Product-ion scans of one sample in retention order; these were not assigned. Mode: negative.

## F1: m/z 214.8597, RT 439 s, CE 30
> 20 %: 197.8569	214.8599 | 5–20 %: 114.9342	116.9285	134.0070 | ≤ 5 %: 61.8991

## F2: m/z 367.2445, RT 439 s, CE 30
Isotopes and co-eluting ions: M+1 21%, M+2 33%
> 20 %: 96.0211	112.1222	116.9287

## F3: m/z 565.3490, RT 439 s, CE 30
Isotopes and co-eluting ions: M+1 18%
> 20 %: 565.3488 | 5–20 %: 175.1161 | ≤ 5 %: 85.0043	182.9980	441.7779

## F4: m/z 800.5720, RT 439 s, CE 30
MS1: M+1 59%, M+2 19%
> 20 %: 116.9288 | 5–20 %: 117.9289 | ≤ 5 %: 99.9257	353.3432

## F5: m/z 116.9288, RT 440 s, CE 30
> 20 %: 116.9289 | ≤ 5 %: 99.9260

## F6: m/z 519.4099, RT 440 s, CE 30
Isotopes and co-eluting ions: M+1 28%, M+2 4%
> 20 %: 519.4100 | ≤ 5 %: 96.9606	341.0742	342.0710	383.1202	423.4213

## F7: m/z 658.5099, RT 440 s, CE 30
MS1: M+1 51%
> 20 %: 658.5093 | 5–20 %: 96.9603 | ≤ 5 %: 116.9292	166.8917	241.0635	255.2354	317.2162	325.2738	390.2686	392.9716	411.9065	517.5084	520.0476	573.5414

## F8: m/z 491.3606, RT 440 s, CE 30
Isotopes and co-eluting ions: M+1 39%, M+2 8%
> 20 %: 433.2642 | 5–20 %: 434.2661

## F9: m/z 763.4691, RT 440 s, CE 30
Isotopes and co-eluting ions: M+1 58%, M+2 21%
> 20 %: 116.9288	627.5226 | 5–20 %: 96.9699	269.2501	281.2495	585.2962	630.5267 | ≤ 5 %: 117.9293	227.2015	255.2344	270.2529	283.2664	628.5258	629.5294

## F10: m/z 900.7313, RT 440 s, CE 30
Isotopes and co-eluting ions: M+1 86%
> 20 %: 900.7390 | 5–20 %: 116.9290	529.3946 | ≤ 5 %: 96.9603	100.0843	114.9344	530.3986	749.4594	750.4600	751.4576	768.4595	840.7144

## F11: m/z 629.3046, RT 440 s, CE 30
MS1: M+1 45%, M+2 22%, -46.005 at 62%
> 20 %: 461.0985	583.2991	584.3021 | 5–20 %: 462.1013	575.1855 | ≤ 5 %: 116.9292	269.0350

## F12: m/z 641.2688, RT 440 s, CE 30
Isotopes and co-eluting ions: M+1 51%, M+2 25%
> 20 %: 116.9288	463.2746	505.3221 | ≤ 5 %: 117.9291	508.3207

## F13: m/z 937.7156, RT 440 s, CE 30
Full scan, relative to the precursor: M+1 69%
> 20 %: 116.9289	241.2179	526.1862	541.2089 | 5–20 %: 100.9340	269.2504	279.2344	397.1357	540.2010	542.2115	612.2247	613.2327	627.2484	749.4772

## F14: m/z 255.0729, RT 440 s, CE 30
> 20 %: 116.3380	135.6732	209.9818

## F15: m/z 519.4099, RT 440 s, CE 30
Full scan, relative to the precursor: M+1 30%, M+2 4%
> 20 %: 519.4097 | 5–20 %: 96.9603	388.9669 | ≤ 5 %: 62.9855	287.2049	341.0752	342.0745	412.4778

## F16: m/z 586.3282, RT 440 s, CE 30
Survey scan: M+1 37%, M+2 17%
> 20 %: 61.9885 | 5–20 %: 159.0858	253.2186	255.2326	333.2142	541.2569 | ≤ 5 %: 116.9290	453.2074

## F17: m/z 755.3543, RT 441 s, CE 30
> 20 %: 116.9287	152.9960	279.2335	339.3271 | 5–20 %: 340.3317	423.4214	475.3187	493.3300 | ≤ 5 %: 584.2994	585.2964	586.2997

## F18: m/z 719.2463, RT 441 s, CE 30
> 20 %: 116.9288	253.2178	255.2333 | 5–20 %: 117.9288	152.9960	241.2178	267.2322	628.5244	682.6370 | ≤ 5 %: 254.2197	281.2499	583.3040	673.5620	683.6422

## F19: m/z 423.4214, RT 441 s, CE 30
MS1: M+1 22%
> 20 %: 423.4222 | ≤ 5 %: 169.0000

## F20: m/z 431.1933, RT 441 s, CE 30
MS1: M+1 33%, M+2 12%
> 20 %: 178.9115	431.1934 | 5–20 %: 162.9166	177.9036	413.1831 | ≤ 5 %: 56.0873	100.9327	148.8579	251.0464	412.7708	414.1910

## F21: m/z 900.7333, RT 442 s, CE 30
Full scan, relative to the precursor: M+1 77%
> 20 %: 900.7382 | 5–20 %: 529.3938 | ≤ 5 %: 96.9604	100.0843	114.9344	116.9287	530.3997	575.1013	595.1078	749.4576	750.4536	768.4684	840.7051	842.5395

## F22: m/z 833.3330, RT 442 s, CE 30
> 20 %: 116.9288	281.2491	283.2648 | 5–20 %: 168.0434	279.2334	282.2525	284.2682	772.6440 | ≤ 5 %: 117.9288	255.2347	508.3428	773.6422

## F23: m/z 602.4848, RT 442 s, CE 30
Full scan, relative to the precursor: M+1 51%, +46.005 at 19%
> 20 %: 602.4832 | ≤ 5 %: 66.9440	67.0553	512.1711	513.1643

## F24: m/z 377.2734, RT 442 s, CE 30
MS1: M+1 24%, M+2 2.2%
> 20 %: 87.5402	146.7329

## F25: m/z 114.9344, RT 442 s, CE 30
> 20 %: 114.9344 | ≤ 5 %: 97.9316

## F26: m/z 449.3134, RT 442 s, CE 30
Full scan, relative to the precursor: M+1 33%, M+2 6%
> 20 %: 74.0679	84.0457	156.1377	267.2715	269.0340	271.0338	279.2902	322.3113	353.3459	370.3325	391.2181

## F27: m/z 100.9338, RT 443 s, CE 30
> 20 %: 100.9339 | ≤ 5 %: 46.0514	59.0141	73.0296

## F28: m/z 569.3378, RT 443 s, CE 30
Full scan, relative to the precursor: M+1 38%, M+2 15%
> 20 %: 391.2350	392.2370	393.2348 | 5–20 %: 394.2372	525.3344 | ≤ 5 %: 506.3268	507.3219	524.3361

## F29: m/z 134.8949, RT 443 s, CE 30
> 20 %: 134.8950 | ≤ 5 %: 102.9295

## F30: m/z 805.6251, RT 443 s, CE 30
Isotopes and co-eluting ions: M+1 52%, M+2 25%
> 20 %: 627.5226 | 5–20 %: 281.2484	628.5244 | ≤ 5 %: 255.2335	282.2530	759.6197

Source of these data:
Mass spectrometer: Thermo Orbitrap Exploris 120
Preparation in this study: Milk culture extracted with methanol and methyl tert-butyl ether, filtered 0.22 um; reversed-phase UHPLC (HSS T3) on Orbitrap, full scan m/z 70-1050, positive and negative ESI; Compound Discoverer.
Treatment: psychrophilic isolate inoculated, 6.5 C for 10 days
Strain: isolate B61
Material: sterilized milk culture
Method: negative ion mode
Group: psychrophile
Dataset: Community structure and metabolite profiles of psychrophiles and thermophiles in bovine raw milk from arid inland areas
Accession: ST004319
